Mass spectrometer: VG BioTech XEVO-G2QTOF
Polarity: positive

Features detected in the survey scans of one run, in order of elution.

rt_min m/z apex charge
4.11 171.995 2.6e2 -
4.11 757.425 2.4e2 -
4.11 329.241 1.4e2 -
4.11 649.088 1.2e2 -
4.12 337.571 1.4e2 -
4.14 137.095 1.7e2 -
4.15 163.040 1.8e2 -
4.15 141.089 1.8e2 -
4.15 624.282 1.7e2 -
4.15 308.089 1.3e2 -
4.15 225.148 1.3e2 -
4.15 606.272 1.2e2 -
4.15 695.299 1.2e2 -
4.16 184.982 1.9e2 -
4.16 373.137 1.6e2 -
4.17 130.049 2.4e2 -
4.17 821.292 1.4e2 -
4.20 634.138 1.8e2 -
4.21 129.055 2.2e2 -
4.21 1242.233 1.7e2 1
4.22 317.061 3.8e2 -
4.22 463.324 2.3e2 -
4.22 648.073 1.6e2 -
4.23 649.215 3.5e2 -
4.23 442.266 2.4e2 -
4.23 163.062 2.2e2 -
4.23 85.029 1.6e2 -
4.23 608.297 1.5e2 -
4.23 217.159 1.5e2 -
4.23 163.042 1.3e2 -
4.23 167.107 1.2e2 -
4.24 487.164 2.3e2 -
4.24 391.140 1.7e2 -
4.24 330.171 1.3e2 -
4.25 145.049 2.6e2 -
4.25 626.185 2.0e2 -
4.25 622.305 1.5e2 -
4.25 479.124 1.2e2 -
4.26 142.122 1.3e2 -
4.26 141.960 1.3e2 -
4.27 608.285 2.0e2 -
4.27 919.485 1.6e2 -
4.27 109.100 1.4e2 -
4.27 127.036 1.2e2 -
4.28 169.977 3.2e2 -
4.28 758.462 1.7e2 -
4.28 597.381 1.5e2 -
4.28 811.284 1.4e2 -
4.28 204.102 1.3e2 -
4.28 593.300 1.2e2 -
4.28 167.069 2.7e2 -
4.28 505.264 1.8e2 -
4.28 181.123 1.8e2 -
4.28 949.259 1.5e2 -
4.28 237.145 1.2e2 -
4.29 167.071 3.4e2 -
4.29 355.115 1.3e2 -
4.29 197.116 3.9e2 -
4.29 621.361 1.3e2 -
4.29 505.271 1.3e2 -
4.30 695.291 2.1e2 -
4.30 199.986 1.7e2 -
4.30 181.126 1.6e2 -
4.30 729.772 1.2e2 -
4.31 963.275 2.0e2 -
4.31 210.156 1.7e2 -
4.31 1405.664 1.6e2 1
4.31 691.327 1.4e2 -
4.31 145.046 1.4e2 -
4.31 610.302 3.5e2 -
4.31 611.316 1.6e2 -
4.31 730.296 1.2e2 2
4.32 141.092 3.0e2 -
4.32 255.159 2.3e2 -
4.32 128.953 2.0e2 -
4.32 841.354 1.3e2 -
4.32 565.219 1.2e2 -
4.32 237.148 2.1e2 -
4.32 151.112 1.7e2 -
4.32 171.992 1.6e2 -
4.34 405.125 2.6e2 -
4.34 186.950 1.4e2 -
4.35 592.290 3.6e2 1
4.35 576.255 1.3e2 -
4.35 372.209 1.7e2 -
4.35 153.127 1.4e2 -
4.35 404.187 1.3e2 -
4.36 142.121 2.0e2 -
4.36 308.093 1.5e2 -
4.36 596.375 1.2e2 -
4.36 585.230 4.0e2 1
4.36 405.131 3.5e2 -
4.36 424.129 2.1e2 -
4.36 151.076 1.2e2 -
4.37 110.020 3.3e2 -
4.38 416.265 4.0e2 1
4.38 469.267 1.8e2 -
4.39 169.086 3.7e2 -
4.39 585.240 3.3e2 1
4.39 595.391 2.9e2 -
4.39 626.290 2.0e2 -
4.39 163.037 1.9e2 -
4.40 425.162 1.4e2 -
4.40 155.107 1.3e2 -
4.40 592.299 1.9e2 -
4.40 626.304 1.9e2 -
4.40 325.108 1.7e2 -
4.40 450.108 1.6e2 -
4.40 199.988 1.4e2 -
4.40 202.951 1.6e2 -
4.41 158.000 2.0e2 -
4.41 130.048 1.9e2 -
4.41 178.090 1.4e2 -
4.41 190.958 1.2e2 -
4.41 171.993 1.9e2 -
4.41 149.932 1.3e2 -
4.41 611.150 1.2e2 -
4.42 141.089 3.4e2 -
4.42 213.184 1.2e2 -
4.42 435.162 2.8e2 -
4.42 182.983 1.7e2 -
4.42 648.213 1.6e2 -
4.42 90.504 1.4e2 -
4.42 109.103 1.2e2 -
4.42 595.384 2.6e2 -
4.42 158.005 1.3e2 -
4.43 130.007 1.2e2 -
4.43 141.092 3.5e2 -
4.43 184.985 1.9e2 -
4.43 188.956 1.2e2 -
4.43 375.237 2.3e2 -
4.43 195.139 1.9e2 -
4.43 567.232 1.7e2 -
4.43 757.434 1.4e2 -
4.43 269.133 1.3e2 -
4.43 416.265 1.2e2 -
4.44 154.990 2.2e2 -
4.44 549.209 2.0e2 -
4.44 130.051 1.3e2 -
4.44 933.269 2.4e2 -
4.44 549.164 3.9e2 -
4.44 142.123 1.9e2 -
4.44 325.115 1.8e2 -
4.44 550.221 1.4e2 -
4.44 148.061 1.3e2 -
4.44 371.209 3.3e2 -
4.45 128.950 3.0e2 -
4.45 251.133 3.0e2 -
4.45 199.985 1.4e2 -
4.46 549.158 2.0e2 -
4.46 210.157 1.7e2 -
4.46 211.130 1.2e2 -
4.46 154.993 1.4e2 -
4.46 567.235 1.4e2 -
4.47 195.065 1.3e2 -
4.47 593.287 1.2e2 -
4.47 796.362 2.2e2 -
4.47 851.304 1.7e2 -
4.47 608.297 1.3e2 -
4.47 149.046 3.8e2 -
4.47 141.957 2.4e2 -
4.47 141.089 2.3e2 -
4.47 409.161 2.9e2 -
4.47 102.033 1.4e2 -
4.47 123.081 1.2e2 -
4.48 325.111 2.3e2 -
4.48 149.040 1.7e2 -
4.48 223.988 1.7e2 -
4.48 593.304 1.5e2 -
4.48 156.967 1.4e2 -
4.48 595.373 1.2e2 -
4.48 121.101 1.2e2 -
4.48 251.126 2.7e2 -
4.48 169.980 2.3e2 -
4.48 192.147 1.7e2 -
4.48 851.282 1.2e2 -
4.49 186.957 3.5e2 -
4.49 163.036 2.0e2 -
4.49 409.171 1.9e2 -
4.49 158.002 1.8e2 -
4.49 433.116 1.4e2 -
4.49 210.161 1.2e2 -
4.50 583.234 1.6e2 -
4.50 149.929 1.5e2 -
4.50 233.122 1.9e2 -
4.50 577.308 3.9e2 -
4.50 592.305 3.3e2 -
4.53 251.128 3.7e2 -
4.53 594.309 2.7e2 -
4.53 184.983 2.2e2 -
4.53 469.145 2.0e2 -
4.53 578.303 1.9e2 -
4.53 226.599 1.7e2 -
4.54 119.086 3.5e2 -
4.54 165.130 1.3e2 -
4.54 374.219 2.5e2 -
4.54 590.280 1.8e2 -
4.55 595.179 1.6e2 -
4.55 251.123 1.9e2 -
4.55 207.064 1.4e2 -
4.56 109.099 2.2e2 -
4.56 551.227 1.8e2 -
4.56 195.138 1.5e2 -
4.56 595.388 1.3e2 -
4.56 128.951 2.2e2 -
4.56 309.209 1.5e2 -
4.56 810.328 1.5e2 -
4.57 215.106 1.3e2 -
4.57 575.282 1.2e2 -
4.57 625.299 3.0e2 -
4.57 153.127 1.8e2 -
4.57 184.987 1.2e2 -
4.57 171.997 1.2e2 -
4.57 443.316 2.6e2 -
4.57 142.124 2.0e2 -
4.58 169.975 2.8e2 -
4.58 626.276 1.9e2 -
4.58 251.130 1.8e2 -
4.58 425.303 1.7e2 -
4.58 778.367 1.6e2 -
4.58 89.506 1.5e2 -
4.58 102.034 1.3e2 -
4.58 153.129 2.0e2 -
4.59 549.200 1.8e2 -
4.59 130.964 3.1e2 -
4.59 191.142 2.9e2 -
4.59 182.982 2.0e2 -
4.59 141.091 1.9e2 -
4.59 128.948 1.7e2 -
4.60 438.186 1.4e2 -
4.61 610.278 3.9e2 -
4.61 277.634 2.2e2 2
4.61 184.987 1.7e2 -
4.61 547.197 1.6e2 -
4.61 283.173 1.4e2 -
4.62 611.273 2.1e2 -
4.62 142.120 1.4e2 -
4.62 171.994 2.0e2 -
4.62 423.253 1.9e2 -
4.63 794.355 2.1e2 -
4.63 572.260 2.0e2 -
4.63 423.105 1.6e2 -
4.63 593.280 1.5e2 -
4.64 594.318 2.2e2 -
4.64 572.270 2.1e2 -
4.64 505.209 1.7e2 -
4.65 243.086 2.2e2 -
4.65 487.168 2.4e2 -
4.65 802.804 2.0e2 -
4.65 163.038 1.5e2 -
4.65 459.296 1.2e2 -
4.68 441.296 3.3e2 -
4.68 163.059 2.0e2 -
4.68 211.133 1.7e2 -
4.69 592.307 2.5e2 -
4.69 459.304 2.5e2 -
4.69 145.046 1.7e2 -
4.69 581.395 1.7e2 -
4.69 903.500 1.4e2 -
4.69 803.299 1.6e2 -
4.69 457.213 1.6e2 -
4.70 169.085 4.0e2 -
4.70 551.217 2.1e2 -
4.70 567.226 1.9e2 -
4.70 649.228 2.5e2 -
4.70 342.150 2.3e2 -
4.70 423.286 2.1e2 -
4.70 142.124 1.9e2 -
4.70 193.160 1.8e2 -
4.70 181.121 1.6e2 -
4.70 185.076 1.4e2 -
4.71 742.461 4.0e2 1
4.71 738.344 2.7e2 -
4.71 409.162 2.2e2 -
4.71 719.325 2.0e2 -
4.71 175.149 2.0e2 -
4.71 171.100 1.5e2 -
4.71 139.072 1.3e2 -
4.71 408.266 3.0e2 -
4.71 130.962 3.0e2 -
4.71 579.414 2.6e2 -
4.71 453.271 2.4e2 -
4.71 567.237 2.4e2 -
4.71 171.992 2.3e2 -
4.71 569.226 2.0e2 -
4.71 904.506 1.8e2 -
4.71 112.017 2.8e2 -
4.71 737.352 2.7e2 -
4.71 209.156 2.4e2 -
4.71 145.049 1.7e2 -
4.72 169.977 3.0e2 -
4.72 534.220 2.7e2 -
4.72 185.079 1.6e2 -
4.72 487.159 1.6e2 -
4.72 753.323 1.3e2 -
4.72 139.078 1.3e2 -
4.72 111.522 1.3e2 -
4.72 574.297 2.1e2 -
4.72 569.238 1.9e2 -
4.72 592.296 1.9e2 -
4.72 147.114 1.5e2 -
4.72 163.062 2.1e2 -
4.72 569.247 2.1e2 -
4.72 275.092 1.7e2 -
4.73 453.261 2.1e2 -
4.73 183.137 2.1e2 -
4.73 649.215 1.9e2 -
4.73 435.254 1.8e2 -
4.73 182.984 1.4e2 -
4.73 165.130 1.3e2 -
4.73 365.141 3.3e2 1
4.73 533.215 3.8e2 -
4.73 209.154 3.3e2 -
4.73 567.220 2.4e2 -
4.73 753.342 1.5e2 -
4.73 778.360 1.5e2 -
4.74 421.182 3.8e2 -
4.74 574.280 3.6e2 -
4.74 130.967 2.6e2 -
4.74 186.958 2.5e2 -
4.74 125.095 2.2e2 -
4.75 502.263 3.7e2 1
4.75 421.189 3.2e2 1
4.75 133.101 2.5e2 -
4.75 192.145 2.2e2 -
4.75 440.194 1.9e2 -
4.75 123.115 1.5e2 -
4.75 469.254 1.2e2 -
4.75 197.120 1.3e2 -
4.76 458.218 2.3e2 -
4.76 502.268 1.9e2 -
4.76 610.306 2.1e2 -
4.76 158.002 2.0e2 -
4.76 199.132 1.1e2 -
4.77 142.122 1.6e2 -
4.77 192.150 1.5e2 -
4.77 835.302 1.4e2 -
4.77 427.160 3.5e2 -
4.77 90.507 1.9e2 -
4.77 130.050 1.7e2 -
4.77 365.140 1.5e2 -
4.77 149.931 1.2e2 -
4.77 609.377 3.1e2 -
4.77 681.296 2.1e2 1
4.77 648.199 1.9e2 -
4.77 211.167 1.9e2 -
4.77 609.287 1.5e2 -
4.77 447.326 1.4e2 -
4.77 570.237 1.4e2 -
4.77 603.240 1.3e2 -
4.78 447.308 4.1e2 1
4.78 169.974 2.7e2 -
4.78 325.107 2.0e2 -
4.78 448.325 1.8e2 -
4.78 407.261 1.6e2 -
4.78 171.151 1.3e2 -
4.78 165.129 1.2e2 -
4.78 681.306 3.8e2 1
4.78 459.316 2.7e2 -
4.78 182.986 1.8e2 -
4.78 147.929 1.6e2 -
4.78 143.107 1.2e2 -
4.78 579.386 4.0e2 -
4.78 453.268 1.9e2 -
4.78 427.662 1.7e2 -
4.78 549.209 1.4e2 -
4.78 145.050 1.4e2 -
4.79 590.280 3.3e2 1
4.79 197.116 2.8e2 -
4.79 169.977 3.5e2 -
4.79 649.224 2.0e2 -
4.79 186.955 1.8e2 -
4.79 163.040 1.6e2 -
4.79 154.990 1.4e2 -
4.80 570.258 2.7e2 -
4.80 151.076 2.7e2 -
4.80 227.160 1.3e2 -
4.80 472.273 1.2e2 -
4.80 215.130 2.8e2 -
4.80 123.079 1.6e2 -
4.80 489.278 1.5e2 -
4.80 422.200 1.4e2 -
4.80 624.293 3.7e2 -
4.81 170.089 1.6e2 -
4.81 395.332 1.6e2 -
4.81 625.269 1.5e2 -
4.81 125.096 2.5e2 -
4.82 626.282 1.8e2 -
4.82 153.128 1.7e2 -
4.82 309.221 1.6e2 -
4.82 471.277 3.4e2 -
4.82 377.323 1.6e2 -
4.82 675.346 1.3e2 -
4.82 576.298 1.3e2 -
4.82 141.090 1.8e2 -
4.82 487.262 1.3e2 -
4.82 594.299 1.2e2 -
4.83 299.167 2.0e2 -
4.83 579.397 1.7e2 -
4.83 209.157 1.6e2 -
